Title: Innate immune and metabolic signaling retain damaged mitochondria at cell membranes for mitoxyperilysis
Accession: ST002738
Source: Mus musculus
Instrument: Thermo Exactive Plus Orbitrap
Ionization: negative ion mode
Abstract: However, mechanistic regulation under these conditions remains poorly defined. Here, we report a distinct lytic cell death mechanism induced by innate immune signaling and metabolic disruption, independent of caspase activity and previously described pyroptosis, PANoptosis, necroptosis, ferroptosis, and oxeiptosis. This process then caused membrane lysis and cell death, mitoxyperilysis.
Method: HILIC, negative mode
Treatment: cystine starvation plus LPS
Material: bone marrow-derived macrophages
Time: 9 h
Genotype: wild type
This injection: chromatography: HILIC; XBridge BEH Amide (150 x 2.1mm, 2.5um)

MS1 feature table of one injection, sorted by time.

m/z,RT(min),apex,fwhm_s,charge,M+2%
85.0293,14.81,1.6e5,12,-,-
215.1289,14.81,5.2e4,9,-,-
593.5647,14.85,7.0e5,9,-,-
768.4416,14.85,3.3e5,11,-,-
94.9150,14.85,1.5e5,18,-,-
854.3825,14.88,8.4e5,18,-,-
797.4211,14.88,3.7e5,16,-,-
826.3999,14.88,3.3e5,16,-,-
121.9440,14.88,2.7e5,11,-,-
92.9375,14.88,2.5e5,18,-,-
92.9519,14.88,1.8e5,7,-,-
94.9349,14.88,1.8e5,16,-,-
858.3767,14.88,1.7e5,14,-,-
94.9491,14.88,1.3e5,18,-,-
94.8999,14.88,7.4e4,16,-,-
94.9139,14.88,5.3e4,16,-,-
744.4932,14.92,1.6e5,9,-,-
832.4315,14.92,1.4e5,12,-,-
862.4105,14.92,1.2e5,9,-,-
92.9460,14.92,8.8e4,14,-,-
92.9152,14.92,8.1e4,16,-,-
92.9101,14.92,7.0e4,12,-,-
92.9022,14.92,4.5e4,9,-,-
94.9435,14.92,4.2e4,11,-,-
856.3788,14.96,4.0e5,16,-,-
807.4461,14.96,2.9e5,14,-,-
392.7060,14.96,2.5e5,16,-,-
834.4281,14.96,2.2e5,14,-,-
216.8330,14.96,2.1e5,25,-,-
92.9041,14.96,2.0e5,14,-,-
334.7475,14.96,2.0e5,14,-,-
541.6363,14.96,1.1e5,14,-,-
547.3616,14.96,9.7e4,14,-,-
790.4886,14.96,7.1e4,12,-,-
508.6227,15.00,8.5e5,21,-,-
624.5419,15.00,7.4e5,16,-,-
824.4027,15.00,6.1e5,18,-,-
632.5701,15.00,6.0e5,16,-,-
795.4239,15.00,5.0e5,18,-,-
837.4256,15.00,3.6e5,14,1,42
718.5105,15.00,2.8e5,11,-,-
802.4135,15.00,2.5e5,16,-,-
848.3917,15.00,1.8e5,16,-,-
791.4292,15.00,1.8e5,18,-,-
866.4044,15.00,1.7e5,14,-,-
775.4711,15.00,1.3e5,12,-,-
686.5362,15.00,1.1e5,12,-,-
91.6328,15.00,1.1e5,16,-,-
542.6337,15.00,9.5e4,14,1,-
92.9094,15.00,8.9e4,14,-,-
168.9141,15.00,8.7e4,52,-,-
646.5315,15.04,9.0e5,16,-,-
682.5017,15.04,7.7e5,18,1,-
601.5920,15.04,3.9e5,16,-,-
850.3883,15.04,3.9e5,16,1,-
806.4481,15.04,2.8e5,14,-,-
833.4300,15.04,2.1e5,14,-,-
626.5390,15.04,2.0e5,16,-,-
599.5952,15.04,1.9e5,14,-,-
720.5071,15.04,1.8e5,9,-,-
693.5257,15.04,1.7e5,14,-,-
779.4651,15.04,1.2e5,11,-,-
92.9405,15.04,1.0e5,9,-,-
885.3578,15.04,5.1e4,14,-,-
96.9871,15.04,4.1e4,14,-,-
156.8776,15.08,8.9e5,21,-,-
690.5302,15.08,5.5e5,16,-,-
747.4889,15.08,5.3e5,14,-,-
689.5313,15.08,5.0e5,14,-,-
140.8967,15.08,4.9e5,16,-,-
631.5717,15.08,4.8e5,16,-,-
687.5343,15.08,3.9e5,11,-,-
603.5892,15.08,3.6e5,16,-,-
876.4287,15.08,2.9e5,16,-,-
183.8895,15.08,2.8e5,14,-,-
805.4488,15.08,2.8e5,18,-,-
92.9187,15.08,2.4e5,21,-,-
675.5698,15.08,2.3e5,7,-,-
824.4602,15.08,1.7e5,9,-,-
571.6153,15.08,1.5e5,14,-,-
188.8838,15.08,1.1e5,7,-,-
698.5578,15.11,7.2e5,11,1,-
251.1034,15.11,6.6e5,11,-,-
758.5144,15.11,6.3e5,16,-,-
658.5532,15.11,6.1e5,18,-,-
748.4895,15.11,6.0e5,16,1,-
182.8909,15.11,5.9e5,11,-,-
704.5488,15.11,5.9e5,16,-,-
188.8804,15.11,5.8e5,13,-,-
613.6165,15.11,5.6e5,7,-,-
630.5731,15.11,5.2e5,16,-,-
822.4640,15.11,4.4e5,16,-,-
514.6540,15.11,4.2e5,9,-,-
633.5684,15.11,3.9e5,9,-,-
814.4757,15.11,3.8e5,20,-,-
142.8936,15.11,3.5e5,9,-,-
848.4486,15.11,3.5e5,7,-,-
125.8730,15.11,3.3e5,11,-,-
629.5745,15.11,3.1e5,16,-,-
761.5104,15.11,3.1e5,7,-,-
